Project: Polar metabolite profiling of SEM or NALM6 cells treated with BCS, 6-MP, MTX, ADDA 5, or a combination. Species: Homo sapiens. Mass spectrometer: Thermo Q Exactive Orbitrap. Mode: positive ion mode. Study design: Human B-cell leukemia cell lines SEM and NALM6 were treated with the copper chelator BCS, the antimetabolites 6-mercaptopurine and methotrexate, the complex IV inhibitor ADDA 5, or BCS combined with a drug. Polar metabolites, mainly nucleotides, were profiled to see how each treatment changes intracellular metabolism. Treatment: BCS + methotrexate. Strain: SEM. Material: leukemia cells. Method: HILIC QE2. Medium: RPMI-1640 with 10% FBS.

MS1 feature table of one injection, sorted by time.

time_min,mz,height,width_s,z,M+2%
2.20,243.206,3.0e5,10,-,-
2.20,120.081,2.4e5,9,-,-
2.23,431.101,1.0e6,16,-,-
2.23,388.254,8.2e5,10,-,-
2.23,343.295,6.2e5,13,-,-
2.23,514.139,6.2e5,19,-,-
2.23,180.102,5.8e5,13,-,-
2.23,183.102,4.1e5,19,-,-
2.23,155.107,2.9e5,19,-,-
2.23,395.995,2.7e5,9,-,-
2.23,299.112,2.3e5,9,-,-
2.23,240.232,2.0e5,9,-,-
2.23,234.087,1.8e5,9,-,-
2.25,236.047,4.8e5,10,-,-
2.25,297.134,3.0e5,26,-,-
2.25,117.091,2.8e5,20,-,-
2.28,344.227,1.1e6,10,-,-
2.28,193.144,9.7e5,10,-,-
2.28,327.201,4.5e5,9,-,-
2.28,274.274,2.9e5,9,-,-
2.28,223.154,2.7e5,6,-,-
2.28,218.092,2.6e5,13,-,-
2.28,222.124,2.1e5,6,-,-
2.28,702.539,2.0e5,7,-,-
2.30,231.124,1.4e6,12,-,-
2.30,166.159,7.1e5,7,-,-
2.30,230.092,7.0e5,12,-,-
2.30,184.170,6.8e5,10,-,-
2.30,207.124,4.0e5,10,-,-
2.30,325.048,3.8e5,10,-,-
2.30,159.113,2.9e5,23,-,-
2.30,149.132,2.9e5,23,-,-
2.30,250.131,2.4e5,6,-,-
2.30,151.050,2.3e5,6,-,-
2.33,261.134,1.4e6,10,-,-
2.33,516.009,5.0e5,7,-,-
2.33,400.243,4.9e5,9,-,-
2.33,253.118,3.2e5,18,-,-
2.33,315.145,2.6e5,18,-,-
2.35,277.081,9.5e5,15,-,-
